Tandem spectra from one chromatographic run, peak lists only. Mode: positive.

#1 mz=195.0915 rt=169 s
mz_array <- c(82.867, 110.069, 135.047, 138.067, 141.971, 161.134, 178.049, 193.094)
intensity_array <- c(24, 74, 44, 80, 16, 76, 100, 80)

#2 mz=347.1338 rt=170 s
mz_array <- c(135.988, 153.057, 154.060, 155.066, 164.071, 185.082, 186.087, 187.076, 193.053, 193.083, 211.075, 237.961, 257.135, 269.129, 299.104, 306.160, 311.129, 322.257, 325.169, 327.095, 345.119, 345.208)
intensity_array <- c(21, 30, 25, 23, 23, 100, 25, 24, 21, 22, 22, 25, 20, 25, 19, 24, 23, 28, 23, 27, 30, 29)

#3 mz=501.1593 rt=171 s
mz_array <- c(177.057, 181.047, 187.098, 212.060, 237.108, 251.123, 275.041, 279.040, 283.114, 288.048, 289.073, 293.185, 338.089, 350.174, 356.992, 384.937, 453.137, 456.461, 457.256, 472.532, 482.502, 501.157)
intensity_array <- c(11, 10, 12, 15, 11, 10, 12, 9, 11, 10, 11, 11, 11, 12, 10, 12, 10, 10, 10, 14, 10, 100)

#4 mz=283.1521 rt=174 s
mz_array <- c(121.103, 145.097, 149.131, 151.069, 156.026, 176.941, 187.172, 189.170, 192.970, 195.043, 237.139, 240.890, 241.079, 243.237, 256.112, 257.247, 261.758, 263.135, 265.144, 267.157, 281.131, 283.153)
intensity_array <- c(25, 23, 26, 29, 22, 8, 18, 23, 25, 22, 31, 16, 8, 24, 8, 33, 15, 25, 12, 14, 40, 100)

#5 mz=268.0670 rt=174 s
mz_array <- c(125.097, 137.132, 182.090, 185.837, 187.000, 211.206, 215.039, 218.105, 229.210, 234.992, 237.115, 242.899, 245.113, 246.977, 249.108, 250.084, 250.111, 252.123, 253.060, 265.147, 265.799, 266.107)
intensity_array <- c(84, 85, 58, 85, 46, 51, 82, 61, 48, 49, 60, 75, 58, 40, 39, 87, 42, 46, 100, 81, 82, 46)

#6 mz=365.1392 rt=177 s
mz_array <- c(162.167, 167.070, 215.091, 228.076, 233.050, 235.985, 273.097, 290.696, 301.176, 320.178, 320.933, 324.369, 341.237, 341.984, 346.137, 347.117, 363.217)
intensity_array <- c(65, 100, 89, 87, 53, 69, 53, 52, 79, 58, 58, 40, 44, 76, 55, 61, 65)

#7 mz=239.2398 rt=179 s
mz_array <- c(110.058, 111.082, 125.024, 134.936, 153.151, 188.131, 195.079, 195.132, 219.212, 223.092, 237.105, 237.148)
intensity_array <- c(54, 100, 98, 56, 76, 22, 46, 46, 96, 24, 72, 50)

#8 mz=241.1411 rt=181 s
mz_array <- c(107.047, 128.062, 139.981, 179.102, 197.129, 207.101, 207.136, 213.056, 218.923, 239.091, 239.126, 241.139)
intensity_array <- c(15, 13, 23, 11, 19, 16, 18, 24, 16, 14, 50, 100)

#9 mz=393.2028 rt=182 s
mz_array <- c(99.044, 155.009, 167.044, 185.122, 189.053, 250.067, 250.121, 257.100, 261.114, 265.069, 272.131, 290.082, 293.124, 295.131, 311.168, 329.168, 353.953, 357.098, 361.164, 370.169, 373.131, 377.129)
intensity_array <- c(64, 66, 66, 80, 73, 98, 73, 49, 59, 27, 100, 85, 61, 51, 78, 46, 76, 90, 44, 58, 98, 46)

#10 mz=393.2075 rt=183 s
mz_array <- c(149.024, 157.102, 160.095, 160.985, 168.134, 209.077, 211.096, 229.071, 229.117, 230.115, 245.044, 261.124, 285.097, 309.117, 311.178, 329.909, 336.930, 341.075, 356.241, 370.686, 376.711, 393.208)
intensity_array <- c(19, 16, 21, 19, 17, 20, 16, 16, 18, 22, 23, 18, 19, 17, 17, 18, 18, 25, 17, 28, 19, 100)

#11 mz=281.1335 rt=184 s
mz_array <- c(114.100, 123.122, 133.093, 137.972, 149.101, 166.093, 169.157, 183.069, 189.099, 199.915, 208.942, 221.117, 233.171, 241.015, 251.192, 252.108, 253.003, 260.102, 265.147, 266.152, 279.118, 281.134)
intensity_array <- c(16, 17, 14, 19, 14, 14, 24, 14, 26, 16, 17, 17, 18, 14, 17, 20, 14, 13, 21, 17, 15, 100)

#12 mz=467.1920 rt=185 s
mz_array <- c(135.040, 140.903, 182.055, 197.078, 214.059, 223.134, 225.782, 240.285, 244.092, 259.025, 265.137, 268.179, 277.128, 283.195, 288.136, 307.136, 363.157, 384.134, 400.155, 450.198, 451.089, 467.187)
intensity_array <- c(20, 31, 20, 22, 21, 18, 14, 21, 26, 16, 19, 20, 22, 18, 17, 14, 23, 21, 24, 13, 19, 100)

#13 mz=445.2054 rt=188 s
mz_array <- c(133.063, 147.078, 159.114, 161.091, 163.004, 187.112, 200.115, 204.142, 211.041, 235.131, 247.126, 248.132, 250.086, 259.855, 265.144, 266.153, 285.134, 348.054, 349.132, 374.131, 404.250, 445.212)
intensity_array <- c(27, 35, 21, 22, 22, 24, 26, 33, 26, 22, 45, 35, 30, 27, 100, 32, 22, 29, 32, 27, 25, 23)

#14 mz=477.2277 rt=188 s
mz_array <- c(137.058, 155.140, 181.042, 182.074, 212.072, 221.982, 222.858, 242.137, 251.118, 267.147, 279.143, 287.124, 296.103, 297.159, 313.091, 317.137, 328.086, 329.161, 416.288, 460.890, 475.132, 477.225)
intensity_array <- c(20, 24, 23, 21, 22, 19, 26, 20, 22, 19, 20, 29, 20, 21, 26, 27, 20, 24, 22, 25, 23, 100)

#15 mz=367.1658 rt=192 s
mz_array <- c(93.045, 150.060, 183.093, 214.073, 223.101, 225.085, 226.108, 238.115, 258.055, 266.065, 267.144, 277.738, 305.234, 305.982, 307.136, 312.112, 340.127, 341.924, 343.070, 349.187, 365.137, 367.171)
intensity_array <- c(24, 14, 15, 16, 13, 15, 13, 16, 18, 14, 11, 19, 13, 12, 16, 12, 19, 14, 16, 17, 100, 24)

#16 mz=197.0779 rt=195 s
mz_array <- c(140.026, 142.954, 143.085, 156.056, 156.074, 165.171, 176.933, 195.068, 195.098)
intensity_array <- c(73, 69, 55, 84, 49, 22, 100, 62, 47)

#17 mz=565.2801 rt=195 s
mz_array <- c(130.077, 175.082, 187.030, 233.105, 249.104, 263.086, 265.095, 271.121, 292.031, 295.076, 307.159, 311.147, 323.143, 337.093, 365.128, 387.159, 390.141, 546.939, 553.161, 562.266, 563.138, 565.283)
intensity_array <- c(20, 20, 16, 17, 16, 20, 17, 19, 18, 17, 18, 16, 17, 16, 20, 16, 16, 18, 21, 25, 28, 100)

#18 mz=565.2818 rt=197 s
mz_array <- c(119.083, 152.956, 180.803, 181.049, 255.119, 281.135, 283.154, 303.093, 321.133, 323.146, 337.193, 353.223, 369.120, 378.099, 433.107, 479.668, 479.782, 483.258, 551.010, 563.138, 563.226, 565.278)
intensity_array <- c(22, 26, 19, 19, 22, 20, 19, 19, 19, 36, 22, 27, 20, 19, 29, 20, 21, 18, 20, 58, 38, 100)

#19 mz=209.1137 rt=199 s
mz_array <- c(99.991, 105.032, 126.088, 149.055, 153.020, 165.051, 165.133, 177.071, 190.088, 192.147, 193.080, 195.032, 196.087, 196.123, 207.102, 207.139, 209.112)
intensity_array <- c(19, 35, 29, 29, 25, 32, 29, 37, 32, 25, 43, 18, 38, 13, 43, 33, 100)

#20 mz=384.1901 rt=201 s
mz_array <- c(123.076, 149.092, 156.988, 206.095, 206.120, 209.117, 214.013, 225.118, 241.116, 243.147, 259.086, 266.149, 270.708, 273.272, 342.054, 354.118, 357.008, 363.103, 365.211, 366.117, 379.703, 382.155)
intensity_array <- c(38, 57, 65, 55, 78, 82, 93, 42, 72, 100, 52, 85, 53, 90, 55, 78, 57, 40, 95, 73, 88, 68)

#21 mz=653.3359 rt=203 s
mz_array <- c(111.038, 202.060, 220.132, 279.120, 292.024, 307.101, 309.170, 353.190, 365.116, 377.078, 383.174, 387.739, 395.181, 438.134, 481.257, 510.178, 514.141, 551.823, 553.105, 574.689, 584.955, 653.333)
intensity_array <- c(15, 17, 14, 15, 15, 14, 16, 17, 15, 14, 15, 15, 15, 16, 14, 17, 20, 14, 14, 15, 14, 100)

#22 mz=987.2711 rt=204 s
mz_array <- c(191.146, 219.091, 221.117, 233.047, 236.230, 295.076, 302.068, 307.035, 343.096, 401.178, 405.163, 407.164, 440.286, 475.107, 489.139, 491.184, 505.131, 506.137, 507.134, 507.183, 527.120, 875.238)
intensity_array <- c(16, 24, 26, 17, 21, 16, 18, 18, 22, 15, 19, 21, 21, 23, 18, 16, 100, 21, 16, 20, 17, 19)

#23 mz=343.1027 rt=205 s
mz_array <- c(94.040, 97.047, 105.039, 105.071, 109.029, 110.038, 137.060, 140.047, 152.074, 163.078, 175.066, 181.050, 187.112, 199.817, 225.093, 237.093, 247.130, 297.115, 325.077, 327.163, 341.190, 343.107)
intensity_array <- c(34, 31, 26, 32, 30, 28, 93, 25, 25, 58, 28, 100, 25, 26, 28, 25, 28, 29, 46, 28, 27, 43)

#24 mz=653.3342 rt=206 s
mz_array <- c(181.053, 267.163, 299.186, 309.782, 310.174, 325.201, 337.105, 337.164, 339.177, 341.137, 351.139, 383.197, 385.093, 456.877, 470.165, 535.147, 557.255, 608.284, 610.505, 613.671, 631.504, 653.332)
intensity_array <- c(28, 19, 20, 24, 21, 23, 41, 21, 19, 18, 21, 20, 21, 25, 22, 19, 19, 29, 21, 22, 23, 100)

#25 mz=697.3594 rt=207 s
mz_array <- c(140.049, 180.068, 223.134, 233.296, 238.063, 247.077, 267.059, 267.157, 301.090, 358.167, 435.185, 443.144, 525.208, 567.043, 587.119, 590.161, 634.118, 636.326, 645.223, 651.299, 677.907, 697.362)
intensity_array <- c(29, 27, 23, 26, 33, 26, 23, 24, 24, 27, 22, 24, 24, 33, 24, 23, 24, 30, 35, 34, 33, 100)

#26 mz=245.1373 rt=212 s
mz_array <- c(85.968, 105.071, 107.086, 125.100, 160.995, 171.103, 172.100, 173.102, 177.060, 177.134, 183.109, 189.116, 190.121, 197.900, 211.056, 211.750, 214.085, 225.041, 239.736, 243.088, 243.234, 245.136)
intensity_array <- c(18, 19, 22, 16, 17, 34, 19, 15, 16, 16, 26, 22, 17, 19, 19, 20, 20, 20, 19, 17, 19, 100)

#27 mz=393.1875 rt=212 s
mz_array <- c(114.102, 133.090, 148.046, 151.094, 161.116, 167.032, 170.995, 189.083, 204.034, 208.231, 211.096, 227.067, 237.173, 243.125, 279.165, 296.110, 310.090, 351.232, 355.141, 359.181, 370.169, 393.186)
intensity_array <- c(12, 15, 12, 16, 12, 19, 15, 13, 12, 12, 23, 14, 17, 11, 13, 15, 16, 13, 13, 15, 14, 100)

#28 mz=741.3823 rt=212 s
mz_array <- c(125.091, 167.072, 205.087, 224.101, 285.124, 365.207, 367.127, 379.133, 381.205, 385.090, 396.198, 399.159, 405.122, 472.200, 495.193, 501.163, 512.148, 540.168, 603.229, 609.281, 739.423, 741.385)
intensity_array <- c(15, 14, 14, 16, 13, 18, 15, 13, 12, 15, 12, 12, 12, 16, 12, 15, 13, 14, 13, 14, 13, 100)

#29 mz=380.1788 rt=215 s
mz_array <- c(98.973, 109.100, 128.976, 149.059, 150.069, 151.067, 178.041, 230.130, 248.140, 249.141, 250.149, 251.142, 263.086, 267.160, 275.159, 300.093, 307.171, 319.181, 331.205, 333.193, 343.078, 378.235)
intensity_array <- c(23, 21, 18, 42, 23, 17, 16, 22, 100, 34, 17, 16, 16, 17, 16, 17, 25, 17, 16, 24, 24, 19)

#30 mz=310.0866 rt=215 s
mz_array <- c(80.880, 129.069, 135.056, 171.115, 175.011, 181.052, 185.084, 197.113, 204.242, 236.092, 237.087, 238.097, 275.148, 278.186, 279.126, 289.289, 291.098, 291.131, 293.122, 307.150, 308.144, 310.084)
intensity_array <- c(45, 49, 51, 53, 65, 51, 59, 95, 51, 49, 45, 67, 50, 50, 47, 50, 100, 52, 59, 69, 55, 50)

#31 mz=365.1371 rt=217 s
mz_array <- c(119.083, 154.091, 155.805, 168.139, 183.069, 217.031, 231.167, 243.113, 245.942, 246.073, 249.193, 251.192, 268.039, 271.714, 279.100, 280.178, 344.225, 351.967, 359.260, 363.138, 363.177, 365.134)
intensity_array <- c(15, 11, 17, 12, 13, 18, 15, 19, 14, 16, 11, 12, 13, 13, 16, 17, 12, 19, 13, 14, 28, 100)

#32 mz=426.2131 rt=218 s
mz_array <- c(186.932, 197.039, 211.093, 227.073, 234.063, 259.089, 261.053, 293.121, 307.188, 317.026, 323.180, 335.183, 343.122, 367.180, 391.183, 411.271, 415.094, 415.230, 415.729, 423.223, 424.229, 426.216)
intensity_array <- c(10, 10, 8, 9, 8, 10, 9, 10, 13, 9, 8, 10, 9, 10, 10, 9, 9, 28, 15, 9, 10, 100)

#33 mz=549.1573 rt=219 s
mz_array <- c(120.993, 123.036, 239.108, 264.127, 265.139, 269.090, 314.978, 319.153, 325.216, 333.811, 337.143, 362.217, 365.166, 385.051, 457.214, 511.154, 532.646, 543.612, 545.790, 546.220, 546.794, 549.162)
intensity_array <- c(16, 17, 16, 17, 34, 16, 18, 16, 17, 16, 15, 15, 17, 15, 19, 19, 19, 19, 35, 25, 18, 100)

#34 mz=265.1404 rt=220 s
mz_array <- c(94.864, 123.084, 143.083, 145.904, 151.108, 167.103, 173.068, 191.108, 203.069, 207.125, 208.094, 209.102, 209.128, 219.097, 246.189, 247.046, 247.118, 249.153, 255.129, 263.123, 263.238, 265.141)
intensity_array <- c(12, 14, 14, 19, 13, 14, 15, 14, 15, 19, 15, 14, 16, 14, 14, 14, 14, 14, 17, 22, 12, 100)

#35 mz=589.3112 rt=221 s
mz_array <- c(139.071, 181.047, 225.130, 259.096, 283.158, 289.134, 291.110, 307.145, 308.167, 309.161, 339.163, 342.286, 365.140, 365.200, 379.203, 389.198, 450.033, 503.336, 545.827, 578.320, 587.702, 589.305)
intensity_array <- c(20, 18, 20, 19, 19, 23, 19, 58, 20, 25, 21, 19, 33, 20, 19, 19, 23, 32, 23, 19, 26, 100)

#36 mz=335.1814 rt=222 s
mz_array <- c(121.844, 150.061, 174.048, 177.097, 181.050, 182.924, 183.099, 185.864, 225.109, 237.084, 237.142, 258.084, 267.085, 275.117, 277.201, 294.154, 301.169, 317.165, 333.161, 333.203, 335.184)
intensity_array <- c(29, 41, 6, 34, 23, 43, 36, 43, 31, 28, 26, 47, 36, 48, 16, 25, 12, 33, 32, 28, 100)

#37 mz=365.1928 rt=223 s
mz_array <- c(107.045, 133.102, 164.086, 179.110, 189.096, 205.153, 209.106, 209.132, 221.084, 231.137, 248.138, 252.114, 273.114, 279.173, 295.138, 327.154, 334.695, 340.113, 350.207, 362.262, 363.176, 365.193)
intensity_array <- c(20, 28, 29, 25, 21, 21, 23, 25, 21, 20, 27, 30, 20, 25, 20, 21, 21, 22, 24, 21, 40, 100)

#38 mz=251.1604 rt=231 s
mz_array <- c(91.055, 97.028, 104.086, 117.070, 125.071, 136.055, 137.134, 176.060, 189.165, 203.066, 207.064, 215.074, 217.131, 229.075, 231.158, 233.108, 235.090, 249.105, 249.141, 251.162)
intensity_array <- c(11, 10, 16, 21, 20, 20, 18, 17, 19, 13, 12, 16, 23, 14, 24, 18, 17, 45, 20, 100)

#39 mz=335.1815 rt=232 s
mz_array <- c(156.865, 158.079, 167.075, 207.070, 213.134, 216.978, 221.813, 223.092, 255.122, 279.935, 281.746, 284.053, 288.295, 301.180, 303.128, 314.113, 333.124, 333.165, 333.203, 333.243, 335.180)
intensity_array <- c(22, 30, 23, 7, 23, 21, 15, 48, 31, 8, 22, 26, 16, 28, 13, 30, 26, 44, 14, 17, 100)

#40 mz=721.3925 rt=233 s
mz_array <- c(299.073, 335.131, 351.139, 377.151, 380.180, 381.187, 393.171, 394.212, 396.250, 401.134, 409.275, 474.122, 529.110, 541.654, 559.089, 632.330, 681.669, 692.280, 718.374, 719.026, 719.409, 721.383)
intensity_array <- c(15, 17, 16, 15, 16, 16, 18, 16, 16, 17, 15, 16, 18, 16, 17, 19, 20, 23, 27, 17, 33, 100)

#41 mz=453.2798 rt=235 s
mz_array <- c(129.046, 143.002, 151.040, 155.073, 193.122, 223.125, 281.318, 311.216, 313.221, 332.168, 363.076, 363.141, 388.189, 412.228, 415.118, 417.266, 433.251, 435.264, 438.079, 450.211, 451.231, 451.271)
intensity_array <- c(62, 73, 63, 63, 93, 52, 59, 56, 55, 51, 62, 52, 66, 54, 70, 68, 63, 54, 56, 58, 63, 100)

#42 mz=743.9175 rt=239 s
mz_array <- c(293.120, 337.117, 377.159, 397.217, 405.203, 416.108, 479.268, 495.255, 511.185, 578.168, 581.854, 584.212, 588.098, 616.218, 672.884, 678.674, 700.268, 709.346, 740.370, 740.771, 741.226, 743.908)
intensity_array <- c(23, 20, 27, 20, 45, 20, 32, 21, 21, 23, 21, 25, 27, 23, 30, 25, 24, 23, 29, 20, 36, 100)

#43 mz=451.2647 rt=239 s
mz_array <- c(109.065, 209.108, 221.114, 239.132, 249.146, 251.164, 282.073, 301.117, 303.075, 331.201, 335.143, 391.175, 401.824, 428.098, 431.142, 436.282, 445.144, 449.125, 449.168, 449.262, 449.476, 451.268)
intensity_array <- c(16, 18, 18, 18, 25, 15, 16, 18, 17, 16, 17, 15, 18, 16, 16, 19, 17, 17, 24, 35, 19, 100)

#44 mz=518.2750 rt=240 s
mz_array <- c(186.127, 239.068, 245.141, 249.136, 285.174, 289.154, 299.207, 344.125, 350.852, 444.305, 445.900, 464.190, 481.261, 489.276, 495.662, 500.246, 510.952, 511.268, 515.174, 515.934, 516.255, 518.280)
intensity_array <- c(37, 29, 32, 29, 36, 27, 30, 32, 31, 28, 39, 32, 30, 30, 31, 30, 42, 30, 27, 34, 28, 100)

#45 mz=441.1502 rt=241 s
mz_array <- c(137.018, 159.079, 160.988, 181.055, 216.999, 237.112, 244.085, 263.170, 279.103, 282.354, 293.131, 301.121, 309.309, 331.230, 337.098, 354.148, 396.131, 413.146, 426.259, 439.233, 439.267, 441.148)
intensity_array <- c(24, 21, 24, 27, 29, 22, 22, 22, 30, 30, 28, 24, 22, 22, 26, 36, 28, 33, 35, 65, 22, 100)

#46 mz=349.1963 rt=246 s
mz_array <- c(107.054, 111.025, 135.033, 156.183, 166.099, 173.133, 177.095, 197.128, 207.139, 232.133, 253.193, 257.180, 263.080, 283.158, 287.100, 293.209, 294.168, 306.254, 329.179, 347.141, 347.189, 349.195)
intensity_array <- c(20, 20, 16, 19, 14, 13, 14, 20, 13, 16, 15, 14, 14, 14, 17, 13, 13, 14, 13, 16, 30, 100)

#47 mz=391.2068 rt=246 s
mz_array <- c(97.101, 98.058, 107.087, 149.014, 149.058, 169.995, 171.099, 203.090, 206.000, 207.067, 209.112, 221.117, 227.125, 245.137, 261.140, 270.175, 317.200, 357.226, 362.141, 370.188, 389.172, 391.207)
intensity_array <- c(16, 18, 13, 12, 16, 14, 19, 12, 20, 17, 13, 16, 13, 16, 15, 13, 15, 14, 19, 21, 13, 100)

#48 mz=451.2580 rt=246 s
mz_array <- c(135.084, 195.110, 225.118, 227.175, 237.105, 246.142, 249.149, 251.126, 270.129, 281.075, 283.034, 298.120, 316.194, 339.750, 341.182, 353.205, 379.234, 411.138, 431.167, 449.215, 449.244, 451.261)
intensity_array <- c(33, 24, 28, 22, 24, 25, 29, 25, 23, 28, 26, 24, 25, 25, 28, 23, 30, 29, 25, 51, 35, 100)

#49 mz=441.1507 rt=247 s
mz_array <- c(120.082, 133.068, 143.078, 144.080, 145.070, 195.035, 221.111, 234.965, 267.155, 273.114, 284.207, 311.196, 323.087, 335.062, 357.203, 362.133, 363.228, 365.200, 438.249, 439.199, 439.246, 441.150)
intensity_array <- c(18, 19, 20, 16, 20, 18, 22, 22, 17, 17, 18, 22, 22, 23, 23, 19, 20, 20, 21, 25, 30, 100)

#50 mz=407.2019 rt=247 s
mz_array <- c(109.083, 123.078, 137.095, 145.104, 186.043, 204.111, 235.130, 245.050, 247.083, 279.060, 287.188, 291.185, 357.139, 367.222, 371.272, 381.217, 384.266, 389.206, 389.233, 399.697, 405.208, 407.202)
intensity_array <- c(12, 15, 12, 11, 14, 13, 16, 19, 11, 18, 11, 12, 15, 11, 12, 13, 14, 21, 12, 16, 24, 100)

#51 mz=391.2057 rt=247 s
mz_array <- c(91.877, 121.061, 126.101, 127.078, 131.005, 168.811, 175.011, 199.120, 203.145, 219.103, 259.169, 279.166, 281.142, 295.189, 311.164, 315.193, 323.171, 333.814, 361.145, 373.212, 389.187, 391.208)
intensity_array <- c(26, 20, 26, 26, 30, 20, 27, 24, 26, 27, 28, 23, 19, 24, 17, 28, 33, 20, 25, 27, 28, 100)

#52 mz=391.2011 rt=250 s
mz_array <- c(149.024, 161.096, 177.055, 199.078, 201.090, 207.096, 209.114, 210.957, 235.093, 261.105, 276.145, 278.086, 279.156, 284.163, 333.181, 355.767, 373.181, 373.250, 376.178, 388.860, 389.195, 391.203)
intensity_array <- c(36, 34, 39, 38, 34, 43, 50, 45, 36, 35, 43, 38, 38, 41, 48, 35, 51, 33, 43, 40, 52, 100)

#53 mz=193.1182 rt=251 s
mz_array <- c(75.987, 105.033, 107.951, 113.961, 120.084, 147.084, 149.133, 174.067, 177.113, 178.985, 191.064, 191.102, 193.118)
intensity_array <- c(28, 18, 22, 8, 27, 23, 20, 37, 24, 27, 18, 25, 100)

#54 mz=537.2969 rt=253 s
mz_array <- c(126.968, 147.113, 249.149, 275.117, 277.214, 278.149, 289.076, 309.075, 319.146, 337.108, 370.893, 417.270, 477.013, 487.231, 509.216, 519.104, 521.465, 534.254, 535.256, 535.293, 535.315, 537.294)
intensity_array <- c(40, 35, 38, 43, 43, 39, 45, 43, 36, 46, 37, 36, 57, 37, 56, 36, 39, 47, 100, 43, 72, 37)

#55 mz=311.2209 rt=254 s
mz_array <- c(105.045, 149.067, 151.042, 155.112, 177.081, 180.081, 192.221, 195.135, 209.151, 211.167, 217.154, 254.102, 270.057, 271.026, 273.140, 275.226, 283.077, 283.168, 293.144, 293.216, 295.206, 309.196)
intensity_array <- c(38, 38, 38, 39, 43, 38, 36, 48, 34, 41, 34, 49, 37, 38, 41, 40, 34, 43, 38, 100, 40, 35)

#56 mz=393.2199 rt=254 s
mz_array <- c(115.037, 121.030, 161.094, 175.106, 183.104, 187.068, 190.083, 207.101, 209.070, 217.081, 219.112, 239.135, 271.196, 293.134, 329.685, 348.225, 349.154, 377.221, 377.256, 387.989, 391.209, 393.226)
intensity_array <- c(32, 29, 28, 39, 30, 33, 30, 30, 29, 32, 35, 37, 29, 37, 30, 30, 30, 32, 54, 35, 100, 99)

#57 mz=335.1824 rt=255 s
mz_array <- c(142.165, 159.031, 166.191, 167.070, 169.030, 175.024, 202.046, 217.084, 221.108, 235.786, 244.176, 249.136, 257.052, 263.009, 278.146, 280.901, 307.157, 312.102, 319.224, 328.032, 333.208, 335.179)
intensity_array <- c(61, 84, 75, 81, 61, 93, 79, 61, 60, 75, 75, 65, 77, 67, 67, 84, 100, 88, 81, 82, 81, 70)

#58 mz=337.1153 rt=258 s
mz_array <- c(109.100, 119.087, 149.138, 156.091, 177.097, 195.102, 205.019, 218.108, 254.172, 256.032, 256.172, 273.104, 283.157, 289.144, 293.117, 295.086, 301.221, 309.082, 319.156, 333.236, 335.125, 335.181)
intensity_array <- c(19, 16, 14, 18, 13, 16, 14, 16, 15, 17, 16, 15, 15, 25, 16, 14, 16, 13, 17, 17, 16, 100)

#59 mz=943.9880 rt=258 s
mz_array <- c(175.098, 189.132, 193.135, 333.207, 508.300, 582.204, 606.224, 629.161, 654.726, 676.581, 723.222, 767.337, 776.251, 782.491, 808.203, 811.772, 888.340, 925.446, 928.063, 932.799, 940.822, 943.987)
intensity_array <- c(54, 47, 37, 53, 41, 45, 38, 42, 37, 42, 38, 42, 50, 45, 39, 42, 38, 38, 38, 45, 47, 100)

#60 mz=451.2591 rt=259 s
mz_array <- c(85.955, 135.082, 148.114, 209.129, 211.148, 233.071, 239.055, 244.144, 289.032, 293.175, 321.154, 323.233, 335.193, 340.689, 362.277, 378.087, 404.257, 409.086, 431.247, 436.182, 449.163, 449.249)
intensity_array <- c(56, 46, 57, 63, 51, 63, 43, 54, 63, 44, 56, 59, 51, 44, 45, 71, 43, 49, 57, 65, 46, 100)

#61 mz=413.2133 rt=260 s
mz_array <- c(150.004, 162.073, 166.147, 198.087, 217.116, 225.109, 225.130, 228.136, 239.126, 247.130, 312.099, 317.211, 319.146, 323.097, 341.134, 347.312, 375.237, 395.248, 410.258, 411.222, 411.270, 413.214)
intensity_array <- c(14, 18, 15, 14, 13, 21, 19, 13, 13, 14, 18, 14, 16, 17, 15, 16, 19, 14, 16, 19, 15, 100)

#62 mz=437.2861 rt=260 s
mz_array <- c(161.061, 203.105, 226.887, 255.745, 263.161, 275.150, 279.120, 289.188, 300.945, 336.240, 338.122, 349.288, 351.714, 358.898, 363.801, 398.186, 411.101, 417.364, 435.189, 435.240, 435.271, 435.314)
intensity_array <- c(73, 87, 93, 100, 85, 72, 65, 88, 70, 85, 65, 68, 60, 75, 73, 68, 83, 92, 68, 98, 100, 65)

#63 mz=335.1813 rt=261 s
mz_array <- c(84.893, 128.987, 137.060, 151.064, 171.130, 190.995, 198.093, 209.157, 229.114, 245.159, 271.078, 271.107, 277.144, 277.172, 279.193, 290.156, 293.114, 297.097, 318.179, 333.167, 333.209, 335.182)
intensity_array <- c(37, 26, 34, 34, 29, 27, 31, 30, 27, 32, 25, 25, 29, 38, 36, 33, 37, 25, 25, 28, 55, 100)

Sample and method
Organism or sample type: Homo sapiens
Instrument: maXis
Study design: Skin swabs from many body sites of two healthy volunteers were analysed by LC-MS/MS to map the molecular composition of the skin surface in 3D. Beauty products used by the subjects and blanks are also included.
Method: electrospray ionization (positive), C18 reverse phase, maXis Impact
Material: skin swab
Extract: ethanol-water (1:1)
Clinical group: healthy
Title: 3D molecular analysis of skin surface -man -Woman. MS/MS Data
